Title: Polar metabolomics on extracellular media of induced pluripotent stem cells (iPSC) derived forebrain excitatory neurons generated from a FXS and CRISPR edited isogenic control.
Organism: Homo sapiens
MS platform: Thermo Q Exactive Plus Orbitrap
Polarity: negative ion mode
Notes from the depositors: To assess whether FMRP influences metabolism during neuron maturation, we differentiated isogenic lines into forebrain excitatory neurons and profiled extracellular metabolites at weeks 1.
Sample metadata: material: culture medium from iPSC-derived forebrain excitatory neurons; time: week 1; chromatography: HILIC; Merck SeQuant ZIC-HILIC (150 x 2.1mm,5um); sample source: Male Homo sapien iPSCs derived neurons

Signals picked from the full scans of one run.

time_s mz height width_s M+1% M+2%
655 153.030 3.5e4 10 - -
655 237.871 3.4e4 9 - -
655 139.006 3.0e4 19 - -
657 94.003 1.3e5 9 - -
657 117.019 1.3e5 4 - -
657 252.915 1.2e5 6 - -
657 332.969 6.9e4 6 - -
657 218.068 4.6e4 7 - -
657 172.070 4.3e4 26 - -
657 260.873 4.3e4 9 - -
657 189.041 4.3e4 12 - -
657 168.041 4.1e4 7 - -
657 165.040 4.0e4 18 - -
657 271.095 3.4e4 3 - -
657 180.041 3.2e4 7 - -
657 192.077 3.1e4 7 - -
658 352.959 2.0e5 9 7 2
658 106.980 4.2e4 34 - -
660 96.989 1.0e5 7 - -
660 117.055 3.4e4 66 - -
661 218.905 1.1e5 18 - -
661 232.874 6.5e4 18 - -
661 96.952 6.0e4 15 - -
661 336.847 4.5e4 18 - -
661 352.824 4.1e4 18 - -
661 338.854 4.0e4 16 - -
662 308.048 3.9e4 19 - -
663 330.842 1.9e5 12 - -
663 236.883 1.7e5 10 - -
663 79.956 1.4e5 10 - -
663 456.809 1.1e5 13 - -
663 117.019 1.0e5 7 - -
663 254.894 9.8e4 9 - -
663 314.877 5.2e4 10 - -
663 115.002 4.0e4 41 - -
663 570.742 3.1e4 15 - -
664 314.865 2.0e5 12 16 21
664 195.926 1.7e5 12 - -
664 170.046 5.9e4 6 - -
664 100.003 4.6e4 25 - -
664 118.004 4.5e4 16 - -
664 165.074 3.6e4 114 - -
664 115.050 3.4e4 6 - -
664 141.066 3.3e4 6 - -
664 436.810 3.0e4 12 - -
666 176.916 1.8e5 12 - -
666 117.020 1.2e5 4 - -
666 228.089 1.2e5 3 - -
666 203.093 9.0e4 7 - -
666 229.084 6.4e4 3 - -
666 182.046 6.2e4 7 - -
666 176.046 6.0e4 9 - -
666 132.039 5.4e4 18 - -
666 218.068 5.2e4 6 - -
666 158.054 4.8e4 6 - -
666 147.055 4.7e4 52 - -
666 230.068 4.4e4 3 - -
666 131.043 3.6e4 6 - -
666 220.084 3.3e4 5 - -
666 332.838 3.3e4 10 - -
666 95.060 3.1e4 6 - -
666 450.791 8.5e4 12 - -
667 138.970 1.5e5 18 - -
667 196.885 9.5e4 16 - -
667 434.814 9.1e4 12 - -
667 259.839 7.5e4 12 - -
667 96.964 6.8e4 15 - -
667 238.879 5.3e4 20 - -
667 434.826 3.0e4 12 - -
669 136.939 1.0e5 25 - -
669 175.936 6.2e4 18 - -
669 103.039 3.5e4 124 - -
669 91.039 3.2e4 45 - -
670 136.050 2.0e5 6 - -
670 152.917 1.0e5 25 - -
670 216.897 6.6e4 18 - -
670 358.841 4.4e4 6 - -
670 320.828 3.8e4 6 - -
670 332.969 3.0e4 6 - -
672 191.019 2.2e5 6 - -
672 74.992 1.4e5 9 - -
672 238.891 8.9e4 11 - -
672 176.932 8.4e4 26 - -
672 111.008 5.2e4 10 - -
672 129.018 3.4e4 16 - -
672 216.918 3.2e4 12 - -
672 140.071 2.9e4 20 - -
672 260.873 4.4e4 9 - -
673 252.915 1.1e5 6 - -
673 104.024 4.1e4 9 - -
673 212.057 3.8e4 13 - -
673 265.148 3.7e4 9 - -
673 133.013 3.0e4 10 - -
674 158.934 1.3e5 10 - -
674 134.071 6.3e4 13 - -
674 192.910 5.7e4 13 - -
674 224.906 5.0e4 10 - -
674 107.036 4.7e4 12 - -
674 219.088 4.5e4 6 - -
674 180.077 3.3e4 7 - -
676 193.035 7.8e4 45 - -
676 325.185 6.2e4 96 - -
676 258.882 3.3e4 9 - -
677 122.975 5.6e4 119 - -
677 117.927 3.1e4 32 - -
679 142.050 1.7e5 115 - -
679 135.970 4.3e4 45 - -
679 136.039 2.9e4 31 - -
680 137.023 3.0e4 6 - -
682 263.097 4.4e4 28 - -
682 156.066 3.2e4 20 - -
682 213.186 2.9e4 39 - -
686 151.075 3.1e4 37 - -
686 152.926 3.0e4 18 - -
688 122.966 6.0e4 113 - -
688 229.084 6.0e4 6 - -
688 110.071 3.6e4 19 - -
688 167.107 3.4e4 16 - -
688 168.049 3.1e4 15 - -
689 137.046 6.6e4 15 - -
689 217.073 4.9e4 12 - -
689 104.024 4.7e4 16 - -
689 220.101 4.1e4 32 - -
689 146.046 3.9e4 9 - -
689 218.104 3.8e4 28 - -
689 100.003 3.8e4 36 - -
689 155.065 3.5e4 32 - -
689 164.065 3.3e4 12 - -
689 180.041 3.2e4 6 - -
689 119.035 3.1e4 16 - -
689 155.045 3.1e4 19 - -
691 78.958 1.5e5 93 - -
691 94.040 3.7e4 33 - -
691 115.014 3.6e4 10 - -
691 84.019 3.4e4 16 - -
691 141.030 3.3e4 22 - -
691 72.992 3.1e4 23 - -
692 112.050 3.3e4 35 - -
693 225.089 1.5e5 3 - -
693 228.089 1.3e5 6 - -
693 243.100 8.3e4 6 - -
693 255.100 7.9e4 6 - -
693 135.019 7.8e4 16 - -
693 229.084 7.2e4 6 - -
693 239.105 7.1e4 6 4 -
693 230.105 6.9e4 8 3 -
693 212.057 5.9e4 17 - -
693 269.116 5.9e4 3 4 -
693 224.094 5.6e4 6 - -
693 232.084 5.6e4 7 - -
693 79.029 5.4e4 16 - -
693 186.067 5.4e4 16 - -
693 108.032 5.1e4 16 - -
693 123.030 4.9e4 26 - -
693 158.054 4.6e4 19 - -
693 219.088 4.5e4 42 - -
693 222.078 4.5e4 7 - -
693 227.105 4.4e4 6 - -
693 153.066 4.0e4 20 - -
693 197.057 3.9e4 15 - -
693 164.057 3.7e4 12 - -
693 263.125 3.7e4 31 - -
693 195.067 3.3e4 16 - -
693 294.111 3.2e4 4 - -
693 187.098 3.2e4 39 - -
693 123.066 3.2e4 9 - -
693 231.100 3.1e4 8 - -
693 95.060 3.0e4 25 - -
693 217.084 3.0e4 9 - -
693 271.095 3.0e4 9 - -
693 240.100 2.9e4 7 - -
693 139.006 2.9e4 44 - -
695 94.003 1.1e5 16 - -
695 155.035 9.8e4 20 - -
695 185.046 7.2e4 17 - -
695 190.062 4.5e4 28 - -
695 189.041 4.3e4 20 - -
695 144.019 4.1e4 20 - -
695 173.957 3.2e4 38 - -
696 74.992 1.7e5 22 - -
696 117.019 1.2e5 4 - -
696 241.084 9.0e4 3 - -
696 143.035 7.3e4 16 - -
696 107.037 7.0e4 7 - -
696 176.082 6.9e4 16 - -
696 118.004 6.8e4 15 - -
696 223.073 6.7e4 3 - -
696 182.046 6.5e4 35 - -
696 220.084 5.3e4 3 - -
696 218.068 5.2e4 16 - -
696 149.035 4.7e4 55 - -
696 227.068 4.1e4 3 - -
696 126.030 3.8e4 38 - -
696 141.066 3.5e4 39 - -
696 235.073 3.5e4 4 - -
696 200.173 3.5e4 17 - -
696 281.116 3.5e4 3 - -
696 259.095 3.4e4 6 - -
696 181.051 3.3e4 7 - -
696 214.109 3.3e4 7 - -
